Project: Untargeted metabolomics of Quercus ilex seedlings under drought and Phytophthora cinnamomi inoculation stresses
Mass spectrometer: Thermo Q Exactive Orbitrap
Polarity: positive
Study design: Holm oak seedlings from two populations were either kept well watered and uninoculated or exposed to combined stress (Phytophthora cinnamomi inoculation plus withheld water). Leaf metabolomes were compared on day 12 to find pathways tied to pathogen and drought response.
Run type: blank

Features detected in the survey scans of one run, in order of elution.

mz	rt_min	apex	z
202.9702	13.23	1.3e6	-
184.9768	13.23	8.6e5	-
139.9877	13.23	6.8e5	-
76.0472	13.23	6.7e5	-
209.0002	13.23	6.6e5	-
328.8994	13.23	6.4e5	-
190.9790	13.23	6.3e5	-
294.9043	13.23	5.5e5	-
146.9485	13.23	5.1e5	-
119.9817	13.23	9.8e5	-
188.9908	13.23	4.4e5	-
118.9203	13.23	4.3e5	-
110.9781	13.23	4.1e5	-
174.9674	13.23	3.6e5	-
204.9690	13.24	8.8e5	-
196.9192	13.24	4.8e5	-
228.9781	13.24	1.6e6	-
117.9820	13.24	9.4e5	-
402.8573	13.24	5.9e5	-
133.9725	13.24	5.5e5	-
201.9240	13.24	5.5e5	-
170.9440	13.24	5.4e5	-
208.8996	13.24	5.1e5	-
234.9578	13.24	4.4e5	-
218.9939	13.25	1.9e6	-
214.9987	13.25	1.6e6	-
242.9247	13.25	1.1e6	-
398.9284	13.25	1.0e6	-
207.0015	13.25	8.6e5	-
196.9552	13.25	4.7e5	-
247.9293	13.25	4.0e5	-
242.0098	13.25	4.0e5	-
202.9792	13.25	4.0e5	-
95.9545	13.25	3.0e5	-
118.9635	13.25	1.6e6	-
160.9597	13.25	1.2e6	-
204.9761	13.25	1.0e6	-
119.9817	13.25	9.7e5	-
186.9942	13.25	9.1e5	-
124.9721	13.25	7.9e5	-
148.9738	13.25	7.1e5	-
167.9825	13.25	7.0e5	-
140.9613	13.25	6.6e5	-
338.8972	13.25	5.9e5	-
215.9586	13.25	5.3e5	-
131.9951	13.25	5.1e5	-
366.9020	13.25	4.7e5	-
424.8923	13.25	4.3e5	-
296.9025	13.25	4.0e5	-
252.9725	13.25	3.6e5	-
178.9826	13.25	3.5e5	-
169.9800	13.25	3.1e5	-
130.9650	13.26	1.7e6	-
220.9919	13.26	1.0e6	-
132.9026	13.26	1.0e6	-
182.9726	13.26	7.7e5	-
116.9479	13.26	7.5e5	-
83.0853	13.26	4.7e5	-
245.9677	13.26	4.3e5	-
450.9001	13.26	4.3e5	-
99.9689	13.26	4.2e5	-
118.9671	13.26	3.4e5	-
147.9516	13.26	3.1e5	-
160.9819	13.26	2.4e5	-
244.9941	13.26	1.7e6	-
414.9441	13.26	1.1e6	-
243.9723	13.26	1.1e6	-
372.9201	13.26	8.8e5	-
182.9363	13.26	8.4e5	-
166.9456	13.26	7.3e5	-
275.9985	13.26	6.1e5	-
374.9192	13.26	6.1e5	-
253.0182	13.26	4.7e5	-
244.0101	13.26	3.8e5	-
196.9518	13.26	3.5e5	-
263.0047	13.26	3.1e5	-
169.9835	13.26	3.0e5	-
240.9258	13.27	1.9e6	1
164.9465	13.27	1.9e6	-
127.9638	13.27	1.9e6	-
370.9234	13.27	1.5e6	-
320.9477	13.27	8.4e5	-
438.9109	13.27	6.7e5	-
422.8948	13.27	5.7e5	-
234.9719	13.27	5.5e5	-
171.9498	13.27	5.3e5	-
466.9156	13.27	5.1e5	-
139.9237	13.27	3.1e5	-
123.9825	13.27	1.9e6	-
258.0257	13.27	1.8e6	-
202.9836	13.27	1.6e6	-
246.9887	13.27	1.6e6	-
116.9927	13.27	8.4e5	-
277.0205	13.27	7.3e5	-
132.9203	13.27	6.3e5	-
352.9738	13.27	5.8e5	-
155.0386	13.27	4.0e5	-
482.9315	13.27	3.7e5	-
150.0084	13.27	3.6e5	-
362.8917	13.27	3.1e5	-
182.9631	13.28	8.5e5	-
133.9759	13.28	6.0e5	-
214.9282	13.28	6.0e5	-
208.9913	13.28	5.3e5	-
266.9981	13.28	4.9e5	-
171.0092	13.28	4.7e5	-
242.9938	13.28	4.5e5	-
232.9729	13.28	4.1e5	-
173.9470	13.28	3.8e5	-
166.0020	13.28	1.9e6	-
196.9884	13.28	5.0e5	-
166.9876	13.28	2.7e5	-
247.0158	13.29	1.5e6	-
138.9831	13.29	1.2e6	-
74.0680	13.29	7.9e5	-
229.0145	13.29	7.8e5	-
149.0231	13.29	5.6e5	-
140.9800	13.29	5.2e5	-
220.9513	13.29	4.6e5	-
238.9559	13.29	4.1e5	-
312.9662	13.29	3.7e5	-
198.0282	13.29	3.7e5	-
223.9896	13.29	3.5e5	-
163.9557	13.29	3.3e5	-
153.9584	13.29	2.9e5	-
156.9538	13.29	2.0e6	-
280.9400	13.29	9.4e5	-
154.9555	13.29	6.2e5	-
228.9002	13.29	5.8e5	-
165.9561	13.29	5.5e5	-
106.9568	13.29	5.2e5	-
230.8972	13.29	5.1e5	-
288.9155	13.29	4.8e5	-
302.9220	13.29	4.5e5	-
368.8725	13.29	2.7e5	-
226.9155	13.29	2.3e5	-
232.8955	13.29	2.3e5	-
97.0047	13.30	2.6e5	-
195.9301	13.31	2.5e5	-
249.0159	13.31	2.3e5	-
180.9014	13.31	2.1e5	-
262.9068	13.31	2.0e5	-
229.9518	13.32	5.4e5	-
182.9020	13.33	1.6e6	-
218.9559	13.33	1.2e6	-
233.0002	13.33	9.3e5	-
98.9803	13.33	5.2e5	-
232.9351	13.33	4.2e5	-
128.9795	13.33	3.6e5	-
354.8664	13.33	3.5e5	-
402.8576	13.33	2.0e5	-
192.0081	13.33	1.6e6	-
290.9004	13.33	7.2e5	-
219.0206	13.33	6.9e5	-
225.9559	13.33	6.1e5	-
143.9985	13.33	5.1e5	-
247.0118	13.33	3.5e5	-
181.9026	13.33	2.7e5	-
243.9793	13.33	2.6e5	-
270.9100	13.33	2.3e5	-
160.9822	13.33	2.3e5	-
174.9879	13.33	2.0e5	-
147.9516	13.33	2.0e5	-
324.9233	13.33	1.9e5	-
159.9819	13.34	1.8e6	-
227.9560	13.34	1.3e6	-
332.8843	13.34	1.0e6	-
206.9028	13.34	7.5e5	-
193.9298	13.34	5.2e5	-
292.8973	13.34	4.6e5	-
157.9776	13.34	4.4e5	-
322.8813	13.34	2.7e5	-
294.8961	13.34	2.4e5	-
452.8431	13.34	2.4e5	-
272.9520	13.34	2.1e5	-
205.0036	13.34	1.8e6	-
430.8612	13.34	6.6e5	-
284.9065	13.34	5.5e5	-
234.9074	13.34	5.3e5	-
118.9822	13.34	3.6e5	-
171.9888	13.34	2.8e5	-
171.9788	13.34	2.5e5	-
188.0606	13.34	2.1e5	-
107.0281	13.35	1.1e6	-
270.9554	13.35	7.3e5	-
217.0317	13.35	4.4e5	-
231.0471	13.35	3.0e5	-
252.9448	13.35	2.8e5	-
204.0557	13.35	2.7e5	-
284.9713	13.35	2.6e5	-
350.9218	13.35	2.2e5	-
126.9812	13.35	5.9e5	-
364.9106	13.35	5.3e5	-
257.9587	13.35	4.2e5	-
322.9260	13.35	4.1e5	-
219.0263	13.35	2.3e5	-
210.8985	13.35	2.3e5	-
197.0417	13.35	2.2e5	-
355.8929	13.35	2.1e5	-
148.0547	13.35	1.9e5	-
